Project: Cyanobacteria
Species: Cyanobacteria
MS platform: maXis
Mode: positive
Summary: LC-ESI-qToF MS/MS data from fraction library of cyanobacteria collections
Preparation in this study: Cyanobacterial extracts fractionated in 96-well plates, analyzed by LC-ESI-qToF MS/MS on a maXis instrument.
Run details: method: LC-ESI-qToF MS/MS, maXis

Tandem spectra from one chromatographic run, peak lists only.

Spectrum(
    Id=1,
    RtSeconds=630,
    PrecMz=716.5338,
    mz_values=np.array([173.1542,226.9507,262.2759,265.2614,282.2751,300.2820,301.2850,519.4793,536.4697,554.4781,555.4753,605.8268,713.5540,716.5299]),
    intensity_values=np.array([11,34,15,12,14,14,21,12,14,100,31,12,12,34])
)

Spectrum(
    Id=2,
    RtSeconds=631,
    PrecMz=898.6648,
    mz_values=np.array([502.3343,503.3367,558.3189,608.4847,656.4346,670.4399,684.4679,685.4672,726.5110,757.5263,861.4749,880.6422,881.6475,898.6587]),
    intensity_values=np.array([100,27,9,8,7,8,9,15,8,8,7,8,9,79])
)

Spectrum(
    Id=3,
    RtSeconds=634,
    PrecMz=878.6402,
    mz_values=np.array([158.9631,226.9490,241.1978,265.9561,268.9414,282.2764,301.2855,325.2510,430.9112,639.3784,717.6065,746.4214,830.7471,878.6313]),
    intensity_values=np.array([11,20,12,17,10,10,10,12,24,10,10,10,11,100])
)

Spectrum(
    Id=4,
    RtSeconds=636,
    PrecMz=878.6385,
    mz_values=np.array([226.9544,321.1367,363.1861,387.2538,555.4675,595.3470,611.4053,645.6016,746.4200,814.5594,830.5695,861.4927,875.5415,878.6340]),
    intensity_values=np.array([25,11,13,13,15,13,11,11,18,11,16,11,13,100])
)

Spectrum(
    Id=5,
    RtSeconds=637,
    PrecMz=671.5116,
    mz_values=np.array([158.9612,226.9536,275.2077,362.9284,430.9210,509.7330,510.5286,606.4918,668.4522,668.6243,669.4562,669.5756,669.9634,671.5048]),
    intensity_values=np.array([6,9,5,7,6,5,5,5,5,7,16,6,9,100])
)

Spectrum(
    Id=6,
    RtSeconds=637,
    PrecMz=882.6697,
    mz_values=np.array([226.9513,374.2679,403.1729,494.5594,593.6337,685.2043,782.8056,793.5481,861.5402,862.5812,878.6315,879.5918,880.5922,882.6602]),
    intensity_values=np.array([12,9,10,11,9,10,9,14,12,10,35,33,38,100])
)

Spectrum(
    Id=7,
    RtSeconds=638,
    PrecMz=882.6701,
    mz_values=np.array([158.9594,216.9205,362.9329,370.9066,466.5312,467.5282,554.5668,612.3401,621.4598,861.5601,862.4307,878.6048,879.5812,882.6630]),
    intensity_values=np.array([6,6,6,6,11,7,7,7,6,7,7,6,16,100])
)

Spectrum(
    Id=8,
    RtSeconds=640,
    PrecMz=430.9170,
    mz_values=np.array([156.9795,158.9644,226.9499,227.9589,228.9480,252.8673,360.1696,360.2489,362.9230,408.2680,428.7450,429.2231,429.2731,429.3280]),
    intensity_values=np.array([7,37,100,8,9,15,9,8,8,10,8,8,11,7])
)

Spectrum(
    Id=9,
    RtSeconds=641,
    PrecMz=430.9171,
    mz_values=np.array([158.9645,184.8878,205.9654,226.9515,227.9509,252.8702,309.2722,360.7248,362.9234,395.8458,400.7151,428.7334,429.1621,429.3228]),
    intensity_values=np.array([33,6,5,100,8,6,5,6,7,6,5,5,7,12])
)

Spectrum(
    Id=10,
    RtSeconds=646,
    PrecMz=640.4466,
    mz_values=np.array([193.0451,226.9481,239.2453,275.0955,302.8419,341.2715,361.2278,424.1953,443.3099,632.7480,638.2637,638.4738,638.6275,640.4395]),
    intensity_values=np.array([12,10,9,9,13,10,9,10,13,9,17,9,20,100])
)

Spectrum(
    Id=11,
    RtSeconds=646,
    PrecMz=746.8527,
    mz_values=np.array([200.9533,211.1964,294.8604,404.2726,495.5608,709.3812,710.3807,711.3793,716.4340,743.4833,743.7172,744.5511,744.8406,746.8476]),
    intensity_values=np.array([10,9,10,9,11,100,20,11,9,12,14,10,23,35])
)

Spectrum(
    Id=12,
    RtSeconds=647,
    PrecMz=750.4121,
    mz_values=np.array([186.0531,339.2122,456.8328,497.2079,523.3199,539.3295,693.3551,709.3832,710.3806,711.3796,712.3877,746.8444,747.8461,750.4022]),
    intensity_values=np.array([11,11,11,13,13,10,19,100,51,83,21,28,31,11])
)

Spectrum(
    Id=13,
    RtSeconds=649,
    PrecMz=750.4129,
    mz_values=np.array([226.9542,288.2274,296.0542,317.9206,469.2712,709.3782,710.3818,711.3767,712.3732,713.3757,747.4146,747.8448,748.4761,748.8549]),
    intensity_values=np.array([12,10,11,12,11,100,31,45,17,17,16,21,11,12])
)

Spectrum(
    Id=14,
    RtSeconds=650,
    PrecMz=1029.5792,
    mz_values=np.array([421.1317,523.6013,659.3566,660.3683,700.3638,710.4170,891.4911,961.5862,962.5911,963.5936,964.5972,983.5617,984.5823,1025.7340]),
    intensity_values=np.array([8,5,7,4,3,4,4,100,44,18,7,3,4,4])
)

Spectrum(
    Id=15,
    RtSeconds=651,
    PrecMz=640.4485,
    mz_values=np.array([173.0760,272.6979,283.3292,361.2431,492.2592,536.2375,558.4406,633.2891,637.3563,637.7693,637.9804,638.2793,638.6743,640.4449]),
    intensity_values=np.array([5,5,5,5,6,6,5,5,6,8,5,5,7,100])
)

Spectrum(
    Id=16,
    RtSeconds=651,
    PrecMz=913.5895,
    mz_values=np.array([200.9469,265.2013,494.5674,495.5695,522.6074,537.2149,541.3347,566.8811,588.4862,655.2758,822.5364,909.8208,911.6419,913.5853]),
    intensity_values=np.array([8,8,22,19,10,7,10,8,8,9,9,7,17,100])
)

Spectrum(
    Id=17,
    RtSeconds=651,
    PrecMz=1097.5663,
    mz_values=np.array([191.0430,226.9554,284.8689,457.8331,585.4245,645.8315,659.3647,683.6169,699.3331,705.3448,961.5882,962.5922,963.5923,1007.1063]),
    intensity_values=np.array([9,9,10,9,9,9,10,10,13,11,100,71,34,10])
)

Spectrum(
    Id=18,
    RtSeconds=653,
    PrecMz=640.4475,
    mz_values=np.array([113.1360,226.9543,243.1799,252.1589,311.3035,404.9252,439.2798,484.3432,553.2182,579.3824,606.9058,637.4351,637.7603,640.4428]),
    intensity_values=np.array([6,7,5,5,5,5,5,5,5,5,5,6,5,100])
)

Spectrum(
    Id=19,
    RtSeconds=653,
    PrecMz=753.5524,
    mz_values=np.array([160.9665,235.2084,265.2026,693.3489,709.3801,710.3827,710.5095,711.3792,712.3801,713.3809,714.3900,751.5306,751.5948,753.5463]),
    intensity_values=np.array([8,7,7,7,100,61,7,68,29,17,10,24,7,87])
)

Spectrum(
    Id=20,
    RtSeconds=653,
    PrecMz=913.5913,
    mz_values=np.array([226.9500,243.9378,285.1241,301.2198,364.9251,430.9177,452.9870,494.5636,592.2818,717.3656,719.3934,848.5014,910.6509,913.5884]),
    intensity_values=np.array([24,11,11,11,12,12,11,34,11,13,11,14,11,100])
)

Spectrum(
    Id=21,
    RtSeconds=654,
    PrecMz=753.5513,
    mz_values=np.array([226.9772,430.9159,489.3454,665.5681,693.3352,708.9998,709.3762,710.3844,711.3796,712.3812,713.3841,750.6200,751.5182,753.5469]),
    intensity_values=np.array([3,3,3,3,3,4,44,29,30,15,3,3,9,100])
)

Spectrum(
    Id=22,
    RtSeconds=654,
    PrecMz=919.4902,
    mz_values=np.array([226.9511,717.3757,718.3941,719.3892,778.4589,779.4087,789.9875,831.3779,847.4973,849.5308,915.4987,916.5031,917.5117,919.4869]),
    intensity_values=np.array([59,83,94,69,50,53,72,76,74,82,100,58,52,90])
)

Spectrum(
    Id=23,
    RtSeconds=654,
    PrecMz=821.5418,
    mz_values=np.array([207.0897,439.1555,511.2801,512.2935,519.3706,583.3023,695.3986,696.3959,753.5447,754.5545,754.7438,755.5571,807.5234,819.4715]),
    intensity_values=np.array([6,16,19,9,13,6,100,27,53,23,5,7,5,6])
)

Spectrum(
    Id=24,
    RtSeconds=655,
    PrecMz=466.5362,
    mz_values=np.array([158.9657,214.2502,215.1045,226.9510,242.2868,272.3072,319.1536,335.1927,381.7205,463.7845,464.2775,464.4614,464.5151,466.5324]),
    intensity_values=np.array([5,6,4,11,5,5,4,4,4,10,5,4,4,100])
)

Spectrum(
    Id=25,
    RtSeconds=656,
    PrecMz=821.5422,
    mz_values=np.array([226.9498,229.1424,282.0546,340.3058,404.9159,469.3038,483.3107,520.3609,520.3738,695.3951,753.5479,753.7535,754.5529,755.5559]),
    intensity_values=np.array([11,7,6,6,6,6,7,7,7,46,100,7,47,16])
)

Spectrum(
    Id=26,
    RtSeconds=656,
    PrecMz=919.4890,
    mz_values=np.array([156.0435,182.9743,226.9529,252.8739,328.9226,388.8495,496.5785,711.2946,717.3616,749.3458,753.5467,755.0608,900.4812,919.4871]),
    intensity_values=np.array([48,44,100,42,47,81,41,51,53,71,52,42,45,86])
)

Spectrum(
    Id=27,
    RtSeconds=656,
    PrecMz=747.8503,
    mz_values=np.array([331.2841,401.2843,402.2917,495.5688,637.2824,693.3576,709.3792,710.3845,711.3815,712.3839,744.8336,745.4199,745.8196,747.8470]),
    intensity_values=np.array([7,5,4,5,4,8,100,39,27,14,7,9,5,14])
)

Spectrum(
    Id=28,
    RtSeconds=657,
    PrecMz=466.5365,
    mz_values=np.array([185.0040,233.1162,271.3159,301.0781,320.2846,369.0347,381.3350,399.3259,428.7777,464.2423,464.2786,464.5082,466.5313]),
    intensity_values=np.array([5,6,5,5,6,5,8,5,6,7,7,5,100])
)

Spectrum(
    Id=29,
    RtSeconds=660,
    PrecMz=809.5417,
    mz_values=np.array([146.1166,373.1089,385.1866,461.3702,498.9151,511.2784,535.2836,569.3250,633.4908,753.5441,791.5254,794.5548,807.5386,809.5339]),
    intensity_values=np.array([11,21,8,10,9,8,16,9,12,12,14,10,10,100])
)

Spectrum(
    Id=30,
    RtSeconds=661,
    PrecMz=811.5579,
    mz_values=np.array([185.0380,301.0890,315.1038,385.1787,457.2095,497.3020,569.3267,583.3428,753.5498,807.5275,808.5158,808.5803,809.5430,811.5541]),
    intensity_values=np.array([8,10,9,8,8,12,10,8,8,15,14,12,26,100])
)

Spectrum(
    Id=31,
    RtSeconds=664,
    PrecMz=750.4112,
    mz_values=np.array([226.9487,495.5666,653.3174,693.3455,695.3505,696.3585,709.3818,710.3821,711.3806,712.3796,713.3874,746.8453,747.8497,750.4073]),
    intensity_values=np.array([2,3,3,3,3,3,100,49,51,24,4,5,3,3])
)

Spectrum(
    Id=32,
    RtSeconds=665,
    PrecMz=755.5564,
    mz_values=np.array([362.9261,488.8723,655.3090,656.3320,695.3467,709.3823,710.3806,711.3801,712.3795,713.3806,714.3835,752.4153,753.5432,755.5571]),
    intensity_values=np.array([6,7,6,7,8,6,42,93,61,24,7,10,100,16])
)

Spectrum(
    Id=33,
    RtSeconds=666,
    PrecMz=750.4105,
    mz_values=np.array([226.9476,495.5675,693.3372,694.3500,695.3482,696.3619,709.3792,710.3827,711.3783,712.3801,713.3903,746.8397,747.8472,748.8594]),
    intensity_values=np.array([4,3,3,3,4,2,100,45,72,21,5,7,6,3])
)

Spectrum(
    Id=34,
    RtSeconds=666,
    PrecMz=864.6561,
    mz_values=np.array([173.0864,216.9294,226.9492,320.8636,362.9391,384.2317,390.2788,430.9177,456.8327,482.5360,494.5611,495.5471,779.5853,864.6514]),
    intensity_values=np.array([10,11,19,11,12,13,11,17,18,10,11,10,12,100])
)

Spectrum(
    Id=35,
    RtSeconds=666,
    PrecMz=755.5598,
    mz_values=np.array([226.9491,541.4204,551.3474,654.3298,710.3796,711.3804,712.3820,713.3829,751.4006,751.5203,752.4108,752.5414,753.5457,755.5595]),
    intensity_values=np.array([5,4,4,4,35,100,59,27,8,6,4,5,39,12])
)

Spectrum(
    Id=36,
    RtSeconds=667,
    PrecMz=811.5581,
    mz_values=np.array([146.1182,226.9483,413.1685,425.1805,430.9153,497.3115,632.4979,681.4179,682.4213,683.4230,793.5375,807.5212,809.5210,811.5539]),
    intensity_values=np.array([10,12,16,14,13,13,13,100,32,13,18,26,22,76])
)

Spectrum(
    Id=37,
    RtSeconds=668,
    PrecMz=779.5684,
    mz_values=np.array([226.9537,391.2781,430.9138,494.5621,495.5596,522.5954,566.8287,640.9292,645.6285,776.0886,776.5504,776.6004,777.5437,779.5627]),
    intensity_values=np.array([3,2,3,3,5,3,3,2,3,3,2,3,7,100])
)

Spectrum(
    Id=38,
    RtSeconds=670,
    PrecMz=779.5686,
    mz_values=np.array([122.0979,158.9684,226.9500,261.2299,288.1904,345.2316,447.2661,469.3206,494.5669,495.5695,584.3608,776.7098,777.5651,779.5630]),
    intensity_values=np.array([2,1,4,2,1,2,1,2,4,1,1,2,4,100])
)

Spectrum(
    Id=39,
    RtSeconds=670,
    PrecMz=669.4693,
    mz_values=np.array([96.0556,146.1206,226.9515,270.9753,283.2608,362.9738,376.7363,415.2341,632.9198,634.5167,643.9459,667.4160,667.5044,669.4666]),
    intensity_values=np.array([5,5,8,5,5,6,5,5,5,5,6,11,6,100])
)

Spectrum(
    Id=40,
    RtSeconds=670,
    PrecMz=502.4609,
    mz_values=np.array([133.9780,184.8866,226.9515,230.1149,232.8976,252.1495,320.8562,363.2051,449.8034,454.4667,468.2951,500.3617,500.5227,502.4575]),
    intensity_values=np.array([8,8,31,10,8,8,8,8,9,8,8,8,24,100])
)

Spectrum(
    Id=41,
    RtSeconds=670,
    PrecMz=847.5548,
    mz_values=np.array([158.9605,226.9532,362.9289,371.1887,430.9195,446.8831,512.9285,525.8226,580.5904,779.5618,780.5698,781.5637,845.5903,845.6774]),
    intensity_values=np.array([11,15,9,10,13,7,8,8,8,100,33,19,34,8])
)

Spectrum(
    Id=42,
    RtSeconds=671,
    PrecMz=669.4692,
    mz_values=np.array([127.1205,158.9630,214.1451,226.9485,227.9536,265.9569,362.9231,430.9137,499.9119,635.9042,666.6305,666.9907,667.4825,669.4651]),
    intensity_values=np.array([2,3,2,8,3,3,9,8,3,3,3,3,4,100])
)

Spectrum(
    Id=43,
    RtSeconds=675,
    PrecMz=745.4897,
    mz_values=np.array([226.9460,259.0955,349.1970,489.2449,494.5641,606.5226,613.3460,653.3018,693.3453,709.3804,710.3790,726.5485,743.5009,745.4924]),
    intensity_values=np.array([10,7,7,11,10,10,8,11,10,100,10,7,20,24])
)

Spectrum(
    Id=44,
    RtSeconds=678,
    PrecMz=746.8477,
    mz_values=np.array([90.9867,226.9504,320.8643,494.5526,495.5826,582.0581,693.3483,709.3774,710.3787,711.3787,743.5627,744.4602,744.6758,746.8427]),
    intensity_values=np.array([5,6,6,9,7,5,6,100,25,13,5,6,5,20])
)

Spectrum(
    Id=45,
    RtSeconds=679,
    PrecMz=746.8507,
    mz_values=np.array([159.1186,226.9555,379.9259,435.6710,494.5717,495.5677,523.3475,642.4014,676.3981,709.3822,710.3865,711.3783,744.8377,746.8428]),
    intensity_values=np.array([6,10,6,8,8,7,10,6,7,100,30,18,11,29])
)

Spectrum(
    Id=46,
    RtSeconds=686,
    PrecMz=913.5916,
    mz_values=np.array([226.9543,273.0725,321.1863,362.9223,405.1332,523.6022,685.3746,686.3724,751.5330,909.6508,910.6483,910.8047,911.5995,913.5832]),
    intensity_values=np.array([5,5,5,5,7,6,17,10,8,5,5,5,7,100])
)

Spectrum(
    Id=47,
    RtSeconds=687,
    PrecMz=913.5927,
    mz_values=np.array([226.9489,365.0986,494.5570,523.3310,627.4572,631.3317,632.3343,659.3568,685.3740,686.3771,687.3922,751.5311,909.6570,913.5846]),
    intensity_values=np.array([2,1,1,2,1,5,1,1,9,3,1,2,1,100])
)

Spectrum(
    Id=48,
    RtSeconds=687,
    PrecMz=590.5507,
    mz_values=np.array([142.9361,226.9447,229.0411,236.2308,264.2619,282.3114,306.2661,466.5279,470.2690,524.8641,587.4097,587.5176,588.4145,590.5445]),
    intensity_values=np.array([11,12,9,9,16,9,11,12,9,10,11,13,20,100])
)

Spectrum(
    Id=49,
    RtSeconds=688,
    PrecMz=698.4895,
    mz_values=np.array([119.0841,158.9758,226.9523,312.2976,362.9192,430.9207,453.3044,498.8946,566.8888,590.5390,630.5729,634.8694,696.6458,698.4835]),
    intensity_values=np.array([9,9,57,9,8,13,12,11,13,13,10,11,14,100])
)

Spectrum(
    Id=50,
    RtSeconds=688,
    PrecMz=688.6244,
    mz_values=np.array([187.1158,242.9967,244.1303,257.1223,362.3177,430.9272,622.4193,646.4335,657.3975,671.3242,685.4337,685.5270,686.4460,688.6184]),
    intensity_values=np.array([11,10,10,10,10,15,10,10,12,10,19,19,22,100])
)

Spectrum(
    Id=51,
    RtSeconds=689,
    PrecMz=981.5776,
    mz_values=np.array([226.9509,268.9541,421.1223,430.8983,631.3572,662.4434,685.3688,752.5523,912.7933,913.5826,914.5814,915.5895,916.5953,916.6635]),
    intensity_values=np.array([25,7,10,10,8,8,9,7,11,100,48,23,13,10])
)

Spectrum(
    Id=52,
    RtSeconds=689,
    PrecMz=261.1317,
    mz_values=np.array([178.9848,188.9825,213.9963,215.1011,256.7235,258.2821,259.0245,259.1145,259.2888,261.1317]),
    intensity_values=np.array([6,16,6,7,8,5,8,9,6,100])
)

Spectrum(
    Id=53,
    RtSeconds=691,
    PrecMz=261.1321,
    mz_values=np.array([86.0626,123.0010,147.1759,163.1222,209.9110,234.1532,246.0899,248.7574,257.0359,257.8790,259.1131,259.1493,259.2730,261.1299]),
    intensity_values=np.array([4,4,6,4,4,3,5,4,4,4,10,4,4,100])
)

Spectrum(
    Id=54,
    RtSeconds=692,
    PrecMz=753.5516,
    mz_values=np.array([226.9499,497.3042,498.3092,591.5498,617.4373,663.4371,709.3833,710.3760,711.3761,712.3723,738.6170,750.5321,751.5211,753.5484]),
    intensity_values=np.array([18,14,12,11,12,11,29,22,34,15,15,16,65,100])
)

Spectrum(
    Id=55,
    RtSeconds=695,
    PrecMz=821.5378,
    mz_values=np.array([134.1622,157.0941,226.9506,314.2831,447.8984,494.5678,497.3105,691.4802,751.5364,753.5471,754.5483,755.5446,758.5250,775.5413]),
    intensity_values=np.array([9,8,28,8,8,8,29,9,12,100,33,22,11,14])
)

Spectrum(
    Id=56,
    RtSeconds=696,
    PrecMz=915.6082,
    mz_values=np.array([226.9515,362.9174,430.9176,438.4990,496.5719,515.3112,516.3220,523.6005,753.5300,779.5642,911.5483,912.6750,913.5930,915.6027]),
    intensity_values=np.array([5,4,3,4,3,8,3,4,3,4,3,3,9,100])
)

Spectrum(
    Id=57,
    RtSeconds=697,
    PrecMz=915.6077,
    mz_values=np.array([430.9320,438.4979,453.9747,480.5230,496.5692,515.3138,516.3392,523.3174,632.4330,777.5450,779.5692,780.5601,913.5811,915.5991]),
    intensity_values=np.array([8,21,8,7,8,15,13,8,7,8,29,24,10,100])
)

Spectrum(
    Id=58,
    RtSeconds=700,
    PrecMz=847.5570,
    mz_values=np.array([266.2516,497.3097,498.3080,523.3220,779.5646,780.5677,781.5690,782.5734,801.5532,802.5673,843.7347,844.0923,844.5933,845.4397]),
    intensity_values=np.array([3,4,2,14,100,39,19,3,3,3,3,5,2,2])
)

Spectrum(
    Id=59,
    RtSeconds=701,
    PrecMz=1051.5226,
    mz_values=np.array([311.2885,444.2875,513.6912,519.2995,523.3251,564.3163,779.5645,780.5667,781.5695,782.6046,801.5446,869.5797,1005.5089,1006.5300]),
    intensity_values=np.array([8,8,8,10,11,11,100,47,12,12,12,10,25,8])
)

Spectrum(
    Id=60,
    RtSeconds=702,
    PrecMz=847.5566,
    mz_values=np.array([299.0685,339.2839,497.3044,523.3195,524.3228,537.3055,779.3864,779.5635,780.5641,781.5694,782.5732,801.5493,802.5494,844.6382]),
    intensity_values=np.array([3,2,7,17,3,3,2,100,38,14,4,5,3,2])
)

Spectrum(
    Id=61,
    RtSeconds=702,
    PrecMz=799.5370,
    mz_values=np.array([122.9725,253.1459,313.2766,341.2753,497.0704,497.3095,498.3086,521.3171,543.2917,544.2920,795.5607,796.5634,797.5593,799.5324]),
    intensity_values=np.array([5,5,15,5,5,18,10,5,19,7,5,9,6,100])
)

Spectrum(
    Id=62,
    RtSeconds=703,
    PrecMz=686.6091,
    mz_values=np.array([158.9706,185.1367,198.1132,231.1939,243.1707,272.2019,520.5967,606.4011,646.4531,670.5775,683.4285,684.5073,684.5920,686.6024]),
    intensity_values=np.array([10,11,9,8,8,10,11,9,9,9,20,8,12,100])
)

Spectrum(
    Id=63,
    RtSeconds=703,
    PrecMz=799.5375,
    mz_values=np.array([185.0463,235.1259,313.2764,360.2260,497.3075,498.3083,522.6068,544.3154,666.0906,795.5411,796.5405,796.8214,797.5280,799.5327]),
    intensity_values=np.array([3,4,4,4,10,6,4,4,3,9,10,4,7,100])
)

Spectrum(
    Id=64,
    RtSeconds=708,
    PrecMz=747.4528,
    mz_values=np.array([263.1242,343.1560,475.2362,494.5657,534.2614,709.3774,710.3812,744.4761,744.5355,744.8270,745.5113,745.6669,745.8321,747.4439]),
    intensity_values=np.array([9,9,9,14,17,9,13,11,11,21,11,20,9,100])
)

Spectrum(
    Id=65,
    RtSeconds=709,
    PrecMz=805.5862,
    mz_values=np.array([146.1163,149.1311,226.9512,241.0713,265.2533,339.2891,495.5661,498.9062,523.3219,524.3282,801.7033,802.6490,803.5588,805.5791]),
    intensity_values=np.array([4,3,4,2,2,6,3,3,15,8,3,3,3,100])
)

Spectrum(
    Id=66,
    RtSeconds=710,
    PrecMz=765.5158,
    mz_values=np.array([158.9644,163.0133,226.9545,365.2298,403.2894,430.9148,492.3170,493.0061,494.5726,498.9005,522.6026,761.6115,763.5187,765.5100]),
    intensity_values=np.array([6,7,18,6,7,11,7,7,10,14,10,8,14,100])
)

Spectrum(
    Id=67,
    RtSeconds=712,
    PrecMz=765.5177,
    mz_values=np.array([143.0646,158.9732,172.0249,226.9470,379.2957,380.3174,442.2460,498.9050,522.6022,603.3807,728.5013,753.9825,763.5275,765.5104]),
    intensity_values=np.array([9,9,9,16,14,10,9,11,11,10,10,10,16,100])
)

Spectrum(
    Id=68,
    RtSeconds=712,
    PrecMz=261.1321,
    mz_values=np.array([106.8521,131.9630,159.0357,182.1055,188.9881,230.1509,258.2821,259.0791,259.1160,259.2136,261.1306]),
    intensity_values=np.array([9,11,11,13,10,10,9,8,5,10,100])
)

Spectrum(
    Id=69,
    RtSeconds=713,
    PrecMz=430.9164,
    mz_values=np.array([133.0948,158.9631,165.0854,202.9973,226.9493,228.9605,250.9500,294.9374,320.8585,362.9263,412.8528,428.3026,428.7409,429.3221]),
    intensity_values=np.array([6,17,6,7,100,6,5,10,5,9,8,9,8,5])
)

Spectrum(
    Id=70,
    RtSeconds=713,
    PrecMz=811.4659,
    mz_values=np.array([146.1180,330.0348,555.2167,583.2568,584.2617,711.3878,743.5382,744.4448,807.5178,807.5815,809.5126,809.5844,809.6369,811.4599]),
    intensity_values=np.array([18,9,24,23,19,12,10,10,9,11,10,11,17,100])
)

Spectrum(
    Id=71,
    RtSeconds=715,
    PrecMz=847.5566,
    mz_values=np.array([96.0848,226.9487,282.2766,497.3078,523.3295,566.9326,683.6124,777.5618,779.5612,780.4630,780.5637,781.5670,813.5649,844.0762]),
    intensity_values=np.array([9,11,9,18,23,8,12,16,100,8,33,10,10,9])
)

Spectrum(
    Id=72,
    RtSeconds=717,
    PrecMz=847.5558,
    mz_values=np.array([189.1368,259.0758,362.9227,497.3123,523.3240,524.3096,525.3292,713.0018,779.5628,780.5693,781.5700,803.5767,844.5773,844.6335]),
    intensity_values=np.array([10,9,11,9,18,12,11,9,100,87,11,12,15,9])
)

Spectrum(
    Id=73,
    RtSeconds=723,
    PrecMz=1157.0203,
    mz_values=np.array([226.9540,305.2119,363.9221,375.2157,456.0164,494.5001,494.5648,495.5667,496.5852,591.2603,634.4161,686.4244,813.4462,1157.0034]),
    intensity_values=np.array([19,8,11,7,7,7,100,46,8,6,7,6,8,20])
)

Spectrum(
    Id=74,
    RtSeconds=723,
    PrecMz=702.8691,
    mz_values=np.array([226.9520,294.9417,362.9242,430.9143,431.9217,439.2034,494.5555,495.2676,498.8978,566.8922,637.4079,663.4489,698.4850,698.9843]),
    intensity_values=np.array([51,12,22,100,15,12,11,11,14,13,11,55,11,17])
)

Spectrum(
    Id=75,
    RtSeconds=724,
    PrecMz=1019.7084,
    mz_values=np.array([226.9554,227.9492,355.1261,359.2182,362.9250,413.2409,451.3069,482.5314,522.5932,811.4550,812.4573,887.4920,902.3318,1019.6995]),
    intensity_values=np.array([17,8,9,11,12,10,9,10,14,12,11,9,11,100])
)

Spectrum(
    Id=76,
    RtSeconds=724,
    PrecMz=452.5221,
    mz_values=np.array([123.1181,246.1433,252.0008,260.0313,267.2175,285.8301,287.1303,323.9492,351.8223,408.4648,434.9897,449.3557,450.2441,452.5158]),
    intensity_values=np.array([9,9,8,9,9,9,10,12,9,8,10,9,9,100])
)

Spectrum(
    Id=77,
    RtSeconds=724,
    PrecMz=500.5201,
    mz_values=np.array([90.9810,158.9638,226.9505,227.9510,228.9689,266.8955,295.9377,362.9217,431.0307,459.3157,479.5415,497.5776,498.5476,500.5167]),
    intensity_values=np.array([9,38,100,15,11,9,11,25,10,12,13,17,11,35])
)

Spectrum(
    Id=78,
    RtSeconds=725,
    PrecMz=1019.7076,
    mz_values=np.array([335.1847,355.1874,357.2012,360.2296,430.9164,583.1194,643.6066,763.4709,811.4684,812.4623,813.4656,887.4828,1015.4423,1019.7012]),
    intensity_values=np.array([5,4,4,4,4,4,4,4,6,5,5,5,7,100])
)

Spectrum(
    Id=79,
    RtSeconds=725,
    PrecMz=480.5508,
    mz_values=np.array([106.9508,148.9535,228.2326,254.2773,255.2842,352.3935,397.6849,408.4565,439.1501,440.3144,441.2879,478.5492,480.5473]),
    intensity_values=np.array([7,5,5,6,6,8,6,6,9,6,6,7,100])
)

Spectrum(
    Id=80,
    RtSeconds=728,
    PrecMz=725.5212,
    mz_values=np.array([276.2487,278.9244,299.2162,324.2251,385.1891,494.5619,669.9278,685.2981,685.4348,686.4398,687.4378,688.4317,704.4351,725.5120]),
    intensity_values=np.array([5,4,4,4,4,4,4,4,100,70,8,4,5,26])
)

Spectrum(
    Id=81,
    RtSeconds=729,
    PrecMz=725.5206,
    mz_values=np.array([198.7859,226.9529,456.8411,520.5918,531.0834,592.8120,670.6131,676.6616,685.4329,686.4384,687.4387,722.4978,722.7278,725.5135]),
    intensity_values=np.array([4,5,3,3,3,3,3,3,100,39,15,4,3,12])
)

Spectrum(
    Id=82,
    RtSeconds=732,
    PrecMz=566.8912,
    mz_values=np.array([158.9632,206.1714,226.9528,281.0962,282.3143,294.9369,362.9269,364.9273,430.9074,508.5798,549.5925,564.2673,564.6075,566.8958]),
    intensity_values=np.array([33,9,66,9,19,23,100,12,12,12,9,9,22,14])
)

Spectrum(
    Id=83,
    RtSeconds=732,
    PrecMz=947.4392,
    mz_values=np.array([116.9914,226.9506,240.9725,291.1578,583.2616,592.9415,811.4615,811.6225,812.4589,813.4608,813.5025,828.7760,891.9853,945.5954]),
    intensity_values=np.array([11,15,11,11,21,11,100,17,42,18,17,11,11,11])
)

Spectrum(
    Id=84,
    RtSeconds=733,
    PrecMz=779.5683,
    mz_values=np.array([118.1198,239.2369,494.5709,497.3096,523.3259,523.6296,524.3365,643.1277,643.4327,775.8723,776.6029,777.4567,777.6638,779.5620]),
    intensity_values=np.array([7,5,6,6,8,5,5,6,4,5,4,5,4,100])
)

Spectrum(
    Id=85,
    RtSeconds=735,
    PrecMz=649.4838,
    mz_values=np.array([188.1057,226.9497,264.1234,311.9278,362.9275,381.2074,388.3120,430.0610,442.8874,468.3547,646.4446,647.4437,647.9321,649.4790]),
    intensity_values=np.array([7,13,8,8,7,7,9,8,7,14,17,24,7,100])
)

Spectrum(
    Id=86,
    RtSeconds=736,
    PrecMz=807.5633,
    mz_values=np.array([146.1171,226.9536,362.9252,430.9142,495.3331,510.5969,537.9352,555.2202,583.2506,584.2538,676.5827,805.4128,805.5884,807.5666]),
    intensity_values=np.array([27,37,32,24,17,18,15,44,100,16,30,18,15,65])
)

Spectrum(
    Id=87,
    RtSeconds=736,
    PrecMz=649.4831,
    mz_values=np.array([158.9858,225.0832,265.9735,282.3188,447.8993,468.3633,469.3582,630.2834,646.4433,646.4948,647.4366,647.5250,647.7397,649.4776]),
    intensity_values=np.array([5,5,5,6,10,10,5,5,13,8,16,6,5,100])
)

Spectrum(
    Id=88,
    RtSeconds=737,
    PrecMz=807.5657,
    mz_values=np.array([126.0589,146.1172,148.1098,226.9496,270.9865,329.0170,362.9261,472.9280,555.2161,556.2217,583.2527,584.2341,676.5876,807.5576]),
    intensity_values=np.array([13,100,13,30,15,12,14,13,38,16,51,12,17,50])
)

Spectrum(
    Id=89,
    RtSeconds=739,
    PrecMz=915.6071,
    mz_values=np.array([226.9538,227.9522,257.0982,290.1191,379.2393,646.4425,659.3600,779.5583,780.5609,912.5992,912.7188,913.2327,913.5004,915.6010]),
    intensity_values=np.array([14,10,9,8,8,12,11,19,18,11,9,10,10,100])
)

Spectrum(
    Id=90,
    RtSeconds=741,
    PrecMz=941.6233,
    mz_values=np.array([111.9896,226.9498,280.1759,347.0967,362.9216,391.2902,430.9122,522.6091,685.3744,686.3854,779.5765,937.5159,939.5432,941.6143]),
    intensity_values=np.array([4,9,4,4,7,4,5,4,19,6,4,4,4,100])
)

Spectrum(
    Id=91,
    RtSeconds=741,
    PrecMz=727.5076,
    mz_values=np.array([158.9691,250.1973,362.9285,382.2805,466.5227,591.5803,657.3786,683.5444,685.4338,685.6533,686.4415,687.4462,698.4928,727.5078]),
    intensity_values=np.array([5,7,5,5,5,5,5,5,100,6,52,13,8,29])
)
